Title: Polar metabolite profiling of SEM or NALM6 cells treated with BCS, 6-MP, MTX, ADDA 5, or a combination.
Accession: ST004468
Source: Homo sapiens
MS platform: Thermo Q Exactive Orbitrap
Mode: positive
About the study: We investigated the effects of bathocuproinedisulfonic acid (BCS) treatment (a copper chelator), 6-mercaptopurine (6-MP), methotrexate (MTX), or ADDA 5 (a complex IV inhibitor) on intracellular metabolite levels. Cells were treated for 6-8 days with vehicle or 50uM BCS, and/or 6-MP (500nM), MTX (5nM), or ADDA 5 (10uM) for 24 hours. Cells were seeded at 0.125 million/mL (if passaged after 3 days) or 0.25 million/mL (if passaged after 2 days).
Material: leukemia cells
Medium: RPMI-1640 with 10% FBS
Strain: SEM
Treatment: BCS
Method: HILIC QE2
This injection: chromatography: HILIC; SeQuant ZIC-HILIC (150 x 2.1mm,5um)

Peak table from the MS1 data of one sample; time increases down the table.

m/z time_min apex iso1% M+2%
477.017 5.47 2.0e5 - -
494.044 5.47 1.9e5 - -
156.011 5.50 3.9e5 - -
365.995 5.50 2.6e5 - -
70.065 5.50 1.4e5 - -
636.999 5.50 1.3e5 - -
229.082 5.50 1.3e5 - -
336.023 5.52 3.6e5 - -
211.071 5.52 3.0e5 - -
193.090 5.52 3.0e5 - -
124.096 5.52 1.5e5 - -
206.066 5.52 1.5e5 - -
99.068 5.54 3.2e5 - -
188.055 5.54 2.6e5 - -
380.964 5.57 2.7e5 - -
204.123 5.59 1.0e6 13 -
89.997 5.59 4.3e5 - -
285.108 5.59 2.7e5 - -
247.093 5.59 1.6e5 - -
90.108 5.59 1.4e5 - -
103.500 5.59 1.4e5 - -
417.996 5.62 1.9e5 - -
76.039 5.64 7.1e5 - -
184.006 5.64 3.0e5 - -
227.048 5.64 2.8e5 - -
179.082 5.64 2.3e5 - -
297.065 5.64 1.5e5 - -
126.087 5.64 1.5e5 - -
316.042 5.67 1.4e6 12 -
111.067 5.67 9.0e5 - -
479.032 5.67 8.8e5 22 -
518.044 5.67 6.4e5 29 -
287.015 5.67 6.3e5 - -
209.056 5.67 4.2e5 - -
181.991 5.67 3.8e5 - -
455.033 5.67 3.7e5 - -
424.026 5.67 2.9e5 - -
362.974 5.67 2.8e5 - -
298.049 5.67 2.3e5 - -
422.011 5.67 2.2e5 - -
395.994 5.67 2.1e5 - -
300.064 5.67 2.0e5 - -
377.984 5.67 2.0e5 - -
395.971 5.67 1.7e5 - -
354.987 5.67 1.5e5 - -
99.079 5.69 1.3e6 - -
482.051 5.69 6.4e5 - -
483.043 5.69 2.8e5 - -
124.083 5.71 1.3e6 - -
98.048 5.71 6.5e5 - -
353.116 5.76 9.3e5 26 -
276.071 5.76 3.3e5 - -
398.977 5.76 2.9e5 - -
396.979 5.76 2.4e5 - -
332.097 5.76 2.2e5 - -
414.043 5.76 1.9e5 - -
73.076 5.79 1.4e6 - -
309.065 5.79 1.2e6 15 -
158.045 5.79 1.2e6 - -
431.093 5.79 1.1e6 16 -
271.038 5.79 9.3e5 - -
225.069 5.79 8.5e5 - -
127.087 5.79 8.5e5 - -
74.096 5.79 8.0e5 - -
86.060 5.79 6.3e5 - -
367.005 5.79 5.9e5 - -
89.071 5.79 5.3e5 - -
294.054 5.79 5.0e5 - -
127.050 5.79 3.8e5 - -
282.054 5.79 3.5e5 - -
267.043 5.79 3.2e5 - -
178.098 5.79 2.7e5 - -
348.994 5.79 2.2e5 - -
108.044 5.79 2.0e5 - -
260.076 5.79 1.8e5 - -
200.103 5.79 1.7e5 - -
387.103 5.79 1.6e5 - -
196.108 5.79 1.4e5 - -
197.056 5.79 1.4e5 - -
814.933 5.81 1.2e6 - -
364.989 5.81 1.1e6 - -
245.076 5.81 5.5e5 - -
215.066 5.81 5.0e5 - -
171.076 5.81 3.6e5 - -
146.980 5.81 3.0e5 - -
460.203 5.81 2.3e5 - -
343.113 5.81 2.2e5 - -
140.034 5.81 2.0e5 - -
399.103 5.81 2.0e5 - -
286.075 5.81 1.9e5 - -
269.077 5.81 1.8e5 - -
305.098 5.81 1.5e5 - -
454.054 5.81 1.4e5 - -
144.982 5.83 5.9e5 - -
152.016 5.83 3.3e5 - -
385.069 5.83 2.6e5 - -
135.080 5.83 1.8e5 - -
359.108 5.83 1.7e5 - -
132.096 5.83 1.6e5 - -
246.061 5.83 1.6e5 - -
697.019 5.83 1.5e5 - -
528.074 5.83 1.5e5 - -
140.071 5.83 1.4e5 - -
99.068 5.86 5.6e5 - -
383.000 5.86 1.4e5 - -
186.095 5.88 1.9e5 - -
187.144 5.88 1.7e5 - -
173.056 5.91 2.0e5 - -
138.116 5.93 5.6e5 - -
162.076 5.93 3.0e5 - -
270.054 5.93 2.1e5 - -
224.114 5.93 2.0e5 - -
124.099 5.93 1.9e5 - -
124.124 5.93 1.8e5 - -
112.095 5.93 1.5e5 - -
433.331 5.93 1.5e5 - -
91.107 5.93 1.5e5 - -
174.088 5.93 1.4e5 - -
209.092 5.93 1.4e5 - -
155.093 5.95 9.2e5 - -
193.108 5.95 5.4e5 - -
170.093 5.95 5.2e5 - -
175.098 5.95 4.8e5 - -
124.094 5.95 4.5e5 - -
145.097 5.95 4.1e5 - -
102.066 5.95 4.0e5 - -
168.077 5.95 3.5e5 - -
113.090 5.95 2.9e5 - -
205.108 5.95 2.6e5 - -
236.114 5.95 2.3e5 - -
101.107 5.95 2.1e5 - -
245.114 5.95 1.9e5 - -
211.119 5.95 1.9e5 - -
146.092 5.95 1.8e5 - -
180.113 5.95 1.7e5 - -
172.108 5.95 1.6e5 - -
200.093 5.95 1.4e5 - -
153.042 5.95 1.3e5 - -
168.011 5.98 1.5e6 - -
154.098 5.98 1.1e6 - -
231.097 5.98 1.1e6 10 -
152.082 5.98 8.4e5 - -
168.113 5.98 4.9e5 - -
164.082 5.98 4.5e5 - -
195.088 5.98 4.1e5 - -
139.087 5.98 3.9e5 - -
182.093 5.98 3.8e5 - -
129.102 5.98 3.5e5 - -
188.093 5.98 3.4e5 - -
209.103 5.98 3.3e5 - -
191.093 5.98 3.3e5 - -
816.931 5.98 3.3e5 - -
195.124 5.98 2.7e5 - -
172.072 5.98 2.7e5 - -
177.077 5.98 2.7e5 - -
98.068 5.98 2.6e5 - -
171.088 5.98 2.5e5 - -
232.119 5.98 2.4e5 - -
218.104 5.98 2.3e5 - -
223.119 5.98 2.0e5 - -
181.072 5.98 1.9e5 - -
135.080 5.98 1.9e5 - -
180.077 5.98 1.8e5 - -
140.017 5.98 1.8e5 - -
225.098 5.98 1.6e5 - -
248.114 5.98 1.4e5 - -
227.103 5.98 1.4e5 - -
228.098 5.98 1.4e5 - -
245.065 6.00 1.2e6 11 -
139.074 6.00 1.1e6 - -
115.050 6.00 1.0e6 - -
98.048 6.00 6.5e5 - -
351.010 6.00 6.2e5 - -
319.020 6.00 5.5e5 - -
283.038 6.00 5.1e5 - -
561.073 6.00 2.5e5 - -
130.061 6.00 2.4e5 - -
277.103 6.00 2.4e5 - -
239.139 6.00 2.2e5 - -
80.049 6.00 2.1e5 - -
346.978 6.00 2.0e5 - -
420.956 6.00 1.5e5 - -
304.066 6.00 1.4e5 - -
172.141 6.00 1.4e5 - -
420.318 6.00 1.3e5 - -
124.082 6.03 1.3e6 - -
86.079 6.03 1.3e6 - -
76.039 6.03 1.3e6 - -
101.035 6.03 1.3e6 - -
337.031 6.03 9.7e5 19 12
82.053 6.03 9.2e5 - -
100.087 6.03 8.7e5 - -
760.583 6.03 7.7e5 45 -
124.051 6.03 7.6e5 - -
97.064 6.03 5.0e5 - -
225.087 6.03 4.8e5 - -
99.068 6.03 4.3e5 - -
788.615 6.03 4.1e5 - -
136.051 6.03 3.0e5 - -
786.599 6.03 2.5e5 - -
243.135 6.03 2.4e5 - -
335.015 6.03 1.8e5 - -
102.091 6.03 1.3e5 - -
253.082 6.05 4.8e5 - -
253.104 6.05 2.2e5 - -
110.060 6.05 1.8e5 - -
180.096 6.10 2.7e5 - -
192.124 6.12 1.4e6 - -
158.093 6.12 9.2e5 - -
202.109 6.12 8.4e5 - -
164.093 6.12 5.9e5 - -
176.093 6.12 5.7e5 - -
231.135 6.12 4.8e5 - -
206.140 6.12 3.3e5 - -
179.129 6.12 3.1e5 - -
86.073 6.12 3.0e5 - -
100.051 6.12 2.9e5 - -
247.130 6.12 2.7e5 - -
235.130 6.12 2.7e5 - -
222.135 6.12 2.5e5 - -
216.124 6.12 2.3e5 - -
180.088 6.12 2.1e5 - -
233.114 6.12 2.1e5 - -
171.124 6.12 2.0e5 - -
143.093 6.12 1.4e5 - -
100.063 6.15 1.4e6 - -
166.109 6.15 1.4e6 - -
74.060 6.15 1.3e6 - -
138.066 6.15 1.3e6 9 -
125.071 6.15 1.2e6 - -
87.055 6.15 1.2e6 - -
155.093 6.15 1.2e6 - -
115.087 6.15 1.2e6 - -
196.119 6.15 1.2e6 11 -
115.050 6.15 1.1e6 - -
112.051 6.15 1.0e6 - -
181.108 6.15 9.1e5 - -
114.066 6.15 9.1e5 - -
100.087 6.15 8.9e5 - -
117.066 6.15 8.8e5 - -
128.082 6.15 8.4e5 - -
99.092 6.15 7.2e5 - -
130.098 6.15 7.2e5 - -
197.103 6.15 7.1e5 - -
109.076 6.15 7.0e5 - -
169.108 6.15 6.9e5 - -
107.060 6.15 6.9e5 - -
167.129 6.15 6.4e5 - -
208.119 6.15 6.3e5 - -
75.055 6.15 5.9e5 - -
86.084 6.15 5.7e5 - -
99.068 6.15 5.6e5 - -
183.088 6.15 5.5e5 - -
84.056 6.15 5.5e5 - -
144.077 6.15 5.4e5 - -
194.104 6.15 5.0e5 - -
183.124 6.15 4.9e5 - -
72.068 6.15 4.9e5 - -
206.104 6.15 4.6e5 - -
116.082 6.15 4.6e5 - -
141.077 6.15 4.1e5 - -
155.129 6.15 3.8e5 - -
121.064 6.15 3.7e5 - -
96.056 6.15 3.6e5 - -
152.118 6.15 3.4e5 - -
180.124 6.15 3.3e5 - -
114.103 6.15 3.0e5 - -
108.056 6.15 3.0e5 - -
199.119 6.15 2.9e5 - -
144.113 6.15 2.7e5 - -
210.135 6.15 2.5e5 - -
100.039 6.15 2.5e5 - -
156.113 6.15 2.1e5 - -
182.104 6.15 2.0e5 - -
113.107 6.15 2.0e5 - -
82.065 6.15 2.0e5 - -
195.135 6.15 1.8e5 - -
71.060 6.15 1.8e5 - -
212.114 6.15 1.3e5 - -
96.068 6.17 4.3e5 - -
150.066 6.17 3.0e5 - -
185.103 6.17 2.9e5 - -
295.049 6.17 2.6e5 - -
207.124 6.17 2.3e5 - -
210.099 6.17 1.8e5 - -
157.109 6.17 1.6e5 - -
98.060 6.17 1.4e5 - -
196.061 6.20 1.2e6 - -
296.131 6.20 4.6e5 - -
213.087 6.20 3.9e5 - -
789.619 6.20 2.4e5 - -
118.065 6.20 2.3e5 - -
331.113 6.20 2.2e5 - -
361.124 6.20 1.9e5 - -
130.086 6.20 1.8e5 - -
299.123 6.20 1.7e5 - -
591.085 6.20 1.5e5 - -
198.076 6.20 1.4e5 - -
86.096 6.22 1.4e6 - -
216.087 6.22 8.4e5 - -
113.023 6.22 7.8e5 - -
216.134 6.22 7.0e5 - -
217.082 6.22 5.1e5 - -
275.124 6.22 3.7e5 - -
130.050 6.22 3.5e5 - -
434.935 6.22 1.7e5 - -
207.088 6.22 1.6e5 - -
137.035 6.22 1.4e5 - -
109.063 6.25 1.4e6 - -
205.097 6.25 1.4e6 - -
84.044 6.25 8.2e5 - -
131.082 6.25 7.9e5 - -
158.068 6.25 6.7e5 - -
192.050 6.25 6.3e5 - -
155.069 6.25 6.0e5 - -
72.044 6.25 5.9e5 - -
160.061 6.25 5.8e5 - -
100.112 6.25 5.7e5 - -
107.065 6.25 1.7e5 - -
157.072 6.27 1.5e5 - -
135.080 6.27 1.5e5 - -
194.140 6.29 5.5e5 - -
174.040 6.29 2.5e5 - -
233.077 6.29 2.2e5 - -
169.145 6.29 2.1e5 - -
159.092 6.29 1.7e5 - -
124.071 6.29 1.3e5 - -
100.063 6.32 1.5e6 - -
86.079 6.32 1.4e6 - -
319.066 6.32 6.8e5 - -
143.082 6.32 6.7e5 - -
100.087 6.32 6.7e5 - -
204.106 6.32 5.5e5 - -
836.913 6.32 4.0e5 - -
460.042 6.32 3.3e5 - -
445.109 6.32 2.7e5 - -
137.045 6.32 2.6e5 - -
234.098 6.32 2.5e5 - -
146.060 6.32 2.4e5 - -
516.038 6.32 2.4e5 - -
140.044 6.32 2.3e5 - -
130.159 6.32 1.7e5 - -
223.101 6.32 1.6e5 - -
387.103 6.32 1.6e5 - -
162.090 6.32 1.6e5 - -
556.032 6.32 1.5e5 - -
283.092 6.32 1.5e5 - -
115.050 6.34 1.2e6 - -
107.060 6.34 6.0e5 - -
134.071 6.34 4.3e5 - -
72.068 6.34 4.2e5 - -
124.096 6.34 2.8e5 - -
428.084 6.34 2.6e5 - -
162.103 6.34 1.7e5 - -
143.101 6.34 1.6e5 - -
341.047 6.34 1.3e5 - -
124.083 6.39 1.6e6 - -
101.035 6.39 1.3e6 - -
76.039 6.39 1.3e6 - -
256.056 6.39 4.3e5 - -
99.068 6.39 4.1e5 - -
272.087 6.39 2.0e5 - -
294.081 6.39 1.8e5 - -
240.050 6.39 1.5e5 - -
128.071 6.39 1.4e5 - -
190.109 6.42 1.3e6 - -
150.103 6.42 8.3e5 - -
177.114 6.42 7.1e5 - -
217.046 6.42 4.5e5 - -
138.076 6.42 4.0e5 - -
189.114 6.42 3.7e5 - -
217.119 6.42 3.6e5 - -
219.135 6.42 3.6e5 - -
233.151 6.42 3.2e5 - -
229.119 6.42 2.7e5 - -
249.146 6.42 2.1e5 - -
187.098 6.42 1.9e5 - -
238.130 6.42 1.8e5 - -
166.071 6.42 1.6e5 - -
410.073 6.42 1.6e5 - -
172.067 6.42 1.4e5 - -
438.124 6.44 3.1e5 - -
317.098 6.44 2.9e5 - -
112.039 6.44 2.2e5 - -
133.061 6.44 1.6e5 - -
124.093 6.47 9.2e5 - -
244.191 6.47 2.0e5 - -
232.081 6.54 1.0e6 - -
123.055 6.54 9.2e5 - -
214.071 6.54 9.1e5 - -
262.092 6.54 6.1e5 - -
189.087 6.54 4.2e5 - -
815.936 6.54 4.2e5 - -
212.055 6.54 3.5e5 - -
561.074 6.54 2.7e5 - -
111.067 6.56 1.3e6 - -
82.048 6.56 1.5e5 - -
102.074 6.59 3.7e5 - -
98.075 6.59 2.9e5 - -
225.087 6.61 2.8e5 - -
